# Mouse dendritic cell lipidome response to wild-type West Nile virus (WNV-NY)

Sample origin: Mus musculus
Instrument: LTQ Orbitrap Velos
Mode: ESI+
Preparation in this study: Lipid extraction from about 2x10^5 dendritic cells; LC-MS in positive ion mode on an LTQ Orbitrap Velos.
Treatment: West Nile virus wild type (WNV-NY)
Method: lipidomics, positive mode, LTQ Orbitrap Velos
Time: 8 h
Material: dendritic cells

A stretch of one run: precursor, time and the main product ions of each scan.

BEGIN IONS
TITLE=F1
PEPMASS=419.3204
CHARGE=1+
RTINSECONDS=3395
275.096 999
127.043 557
148.972 536
293.113 214
85.102 200
289.132 200
261.104 165
401.403 135
141.105 104
71.097 83
113.109 79
303.150 57
END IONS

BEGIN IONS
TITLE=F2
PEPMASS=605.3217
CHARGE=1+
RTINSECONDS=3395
279.117 999
271.209 773
605.322 710
335.180 672
215.145 295
223.054 216
297.128 145
213.166 137
243.177 136
159.082 122
193.043 84
241.065 79
493.195 76
343.089 74
361.101 54
549.259 46
121.102 44
417.163 43
END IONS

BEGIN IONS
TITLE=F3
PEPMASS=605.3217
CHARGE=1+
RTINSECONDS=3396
335.180 999
549.288 675
271.186 434
279.111 423
493.205 230
297.106 160
241.107 136
215.090 115
223.036 95
243.171 55
159.063 53
353.177 51
437.188 49
343.066 42
END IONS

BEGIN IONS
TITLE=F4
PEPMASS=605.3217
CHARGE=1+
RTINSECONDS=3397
335.178 999
549.300 640
271.182 420
279.111 398
493.184 201
297.110 147
241.049 111
215.181 87
243.209 74
223.020 73
353.218 54
159.018 49
437.211 49
END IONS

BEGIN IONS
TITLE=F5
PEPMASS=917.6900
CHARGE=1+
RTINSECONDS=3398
470.421 999
469.453 805
471.474 717
900.316 520
899.446 406
310.340 199
664.449 167
783.769 165
875.290 161
819.747 145
874.472 142
801.695 123
881.702 114
309.313 101
817.962 100
742.449 100
268.123 88
649.694 79
829.304 78
568.218 73
882.972 72
690.061 71
584.175 63
712.631 61
901.475 59
698.225 59
833.363 57
601.524 57
END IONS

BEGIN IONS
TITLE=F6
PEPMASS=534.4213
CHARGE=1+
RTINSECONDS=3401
447.375 999
516.607 259
517.426 242
506.510 116
515.890 92
489.535 81
END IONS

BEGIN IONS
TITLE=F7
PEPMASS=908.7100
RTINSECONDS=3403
908.723 999
890.703 388
635.812 269
327.212 247
649.692 206
689.459 189
607.844 165
433.526 140
607.102 127
596.302 120
648.932 110
221.101 104
736.662 100
283.281 100
848.563 97
593.750 94
616.323 91
327.947 84
551.787 83
488.267 74
705.739 72
873.792 69
520.397 68
850.490 66
683.654 64
631.734 61
604.574 54
862.464 51
END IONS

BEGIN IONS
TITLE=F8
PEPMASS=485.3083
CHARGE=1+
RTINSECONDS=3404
467.474 999
439.525 155
468.479 143
424.777 128
377.367 120
443.262 85
411.448 85
177.190 82
466.411 74
450.361 70
476.889 69
313.309 68
440.516 66
426.765 61
271.150 61
381.685 58
219.161 58
397.342 52
406.143 50
133.164 49
430.340 42
325.192 40
355.121 40
END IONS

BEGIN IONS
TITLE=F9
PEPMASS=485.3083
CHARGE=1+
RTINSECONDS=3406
467.501 999
468.344 349
476.912 165
429.337 163
466.813 145
425.443 125
391.258 99
359.357 88
397.238 86
358.225 82
367.385 74
162.022 66
393.349 62
283.316 58
278.120 56
353.383 55
265.129 55
388.096 55
411.238 53
128.933 51
441.281 51
291.307 47
426.520 44
401.054 43
339.371 42
284.287 41
END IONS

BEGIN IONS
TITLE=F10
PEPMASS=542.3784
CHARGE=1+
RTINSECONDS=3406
243.020 999
271.051 688
259.015 278
507.341 209
255.057 110
253.041 101
241.004 54
END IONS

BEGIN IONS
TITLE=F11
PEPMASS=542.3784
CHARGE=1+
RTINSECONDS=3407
507.383 999
525.399 929
495.331 496
524.479 458
410.369 65
465.357 45
477.440 42
END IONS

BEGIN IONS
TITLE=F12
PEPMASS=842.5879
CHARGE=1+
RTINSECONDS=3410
825.463 999
823.779 530
824.729 416
757.265 353
782.851 352
787.501 348
807.058 327
811.925 303
572.598 286
795.934 274
808.174 238
826.448 232
731.275 197
813.374 193
758.117 181
784.694 181
557.432 173
453.219 173
571.646 164
741.547 159
783.771 148
372.181 144
635.284 140
785.782 119
503.427 112
800.842 111
666.488 109
544.438 107
END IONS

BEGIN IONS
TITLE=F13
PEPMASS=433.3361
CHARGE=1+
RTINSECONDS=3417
275.065 999
289.093 939
141.051 508
127.041 433
148.914 377
85.115 328
293.180 161
307.152 154
99.078 123
END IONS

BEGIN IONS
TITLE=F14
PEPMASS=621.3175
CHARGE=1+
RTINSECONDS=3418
509.191 999
433.159 688
279.117 646
271.209 642
415.185 455
453.128 449
223.054 417
335.181 386
215.145 333
239.086 228
225.070 227
229.101 192
337.196 123
565.249 122
159.082 122
243.177 115
147.119 111
213.166 111
377.096 109
281.133 90
193.043 76
397.063 74
297.128 64
245.001 63
241.198 58
241.065 56
295.112 51
295.148 46
END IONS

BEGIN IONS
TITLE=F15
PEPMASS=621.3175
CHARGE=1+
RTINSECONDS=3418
565.281 999
509.185 403
415.203 184
335.161 154
271.168 137
433.160 125
241.150 66
453.152 55
279.077 53
END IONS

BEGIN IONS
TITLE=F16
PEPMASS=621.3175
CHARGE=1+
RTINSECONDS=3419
565.259 999
509.180 398
415.188 210
335.170 168
271.178 124
433.147 115
241.165 72
279.084 49
453.097 43
215.078 40
END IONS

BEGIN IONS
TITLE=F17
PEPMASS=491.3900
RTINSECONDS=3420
473.408 999
446.297 616
474.450 187
445.353 142
447.366 137
482.286 116
463.482 88
403.058 84
483.010 83
455.461 78
452.988 63
395.308 58
454.795 55
379.198 50
199.113 50
433.512 49
407.196 47
168.006 45
380.359 45
417.393 44
339.310 40
270.334 40
END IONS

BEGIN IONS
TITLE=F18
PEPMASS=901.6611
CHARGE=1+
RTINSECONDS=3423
469.367 999
455.321 799
884.891 478
840.014 352
454.446 275
602.666 237
735.401 209
654.716 171
883.875 159
841.746 147
866.404 137
567.562 134
621.573 134
606.577 123
538.470 118
859.379 110
679.381 108
487.540 107
627.638 105
633.595 98
546.484 84
758.481 81
645.548 79
746.552 77
785.379 76
585.605 70
310.271 69
604.392 65
END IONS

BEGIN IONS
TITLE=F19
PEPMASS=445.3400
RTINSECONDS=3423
139.047 999
307.157 876
289.136 804
287.066 695
429.064 624
141.102 572
305.216 224
85.103 202
288.236 101
427.324 100
149.046 91
97.102 48
341.105 43
END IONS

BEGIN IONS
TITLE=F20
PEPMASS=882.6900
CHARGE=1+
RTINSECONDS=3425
864.961 999
864.112 473
664.267 327
591.284 315
309.254 315
607.725 313
609.718 305
725.533 283
370.425 276
847.678 262
524.469 250
804.700 250
475.047 242
545.330 238
837.597 233
446.148 223
697.315 213
701.796 212
298.121 207
810.511 203
408.182 202
728.675 190
642.192 187
779.598 186
626.534 183
622.609 178
846.127 172
579.525 172
END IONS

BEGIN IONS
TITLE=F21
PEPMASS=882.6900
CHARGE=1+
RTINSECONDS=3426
864.618 999
822.654 398
580.678 384
725.405 356
500.051 342
866.668 340
586.467 311
545.451 286
622.853 279
824.584 265
873.453 253
804.627 248
264.209 246
865.844 237
825.446 230
797.748 225
727.535 223
820.593 218
640.998 212
601.761 193
605.004 192
766.449 187
706.554 184
421.379 169
272.001 163
771.220 160
682.793 158
863.189 158
END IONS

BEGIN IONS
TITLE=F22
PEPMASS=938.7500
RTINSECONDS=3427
684.512 999
920.492 997
814.769 836
665.707 499
882.663 481
880.634 469
878.912 437
664.747 414
632.609 413
871.403 387
881.600 384
894.652 355
853.725 344
893.501 311
463.379 303
919.487 283
492.808 278
803.301 248
876.990 245
763.856 244
897.339 234
921.552 230
408.350 222
806.387 197
854.392 196
766.213 168
377.331 159
883.473 131
END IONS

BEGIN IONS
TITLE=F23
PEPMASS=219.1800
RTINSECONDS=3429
219.177 999
141.002 200
105.046 28
95.050 26
203.145 21
END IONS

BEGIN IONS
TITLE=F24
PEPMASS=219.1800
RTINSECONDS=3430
201.236 999
141.050 859
191.221 272
159.091 211
163.045 197
203.179 158
149.091 83
107.094 69
216.937 63
151.028 62
89.109 56
137.111 41
END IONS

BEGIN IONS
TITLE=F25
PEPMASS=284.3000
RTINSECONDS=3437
267.228 999
256.253 812
158.139 749
266.282 651
249.284 563
223.018 158
239.237 103
127.115 101
111.150 72
102.116 62
143.115 62
224.214 61
156.113 55
116.127 51
213.136 50
140.171 50
268.092 48
125.138 44
END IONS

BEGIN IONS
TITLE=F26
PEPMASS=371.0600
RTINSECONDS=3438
195.038 999
329.011 134
116.969 127
311.000 97
268.953 76
371.058 68
353.047 44
END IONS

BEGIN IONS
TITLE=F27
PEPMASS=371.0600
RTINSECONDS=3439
355.093 999
329.038 830
259.174 634
128.970 223
147.079 186
353.060 173
241.138 162
195.029 142
310.976 72
294.998 69
269.029 41
END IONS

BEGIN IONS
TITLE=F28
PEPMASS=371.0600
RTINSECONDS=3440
328.957 999
355.039 967
259.104 567
353.176 258
129.039 202
241.056 181
195.032 176
146.967 153
295.048 82
311.018 73
END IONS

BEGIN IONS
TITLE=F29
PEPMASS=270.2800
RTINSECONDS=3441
158.162 999
252.176 423
253.147 388
210.165 137
242.209 121
234.271 104
238.107 73
185.232 59
202.136 58
226.218 53
225.228 46
208.180 45
211.211 43
195.175 42
END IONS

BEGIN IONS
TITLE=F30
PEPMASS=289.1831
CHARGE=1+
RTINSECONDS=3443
271.277 999
71.010 179
189.073 165
229.180 152
283.927 143
229.981 128
137.044 61
260.202 55
230.928 48
END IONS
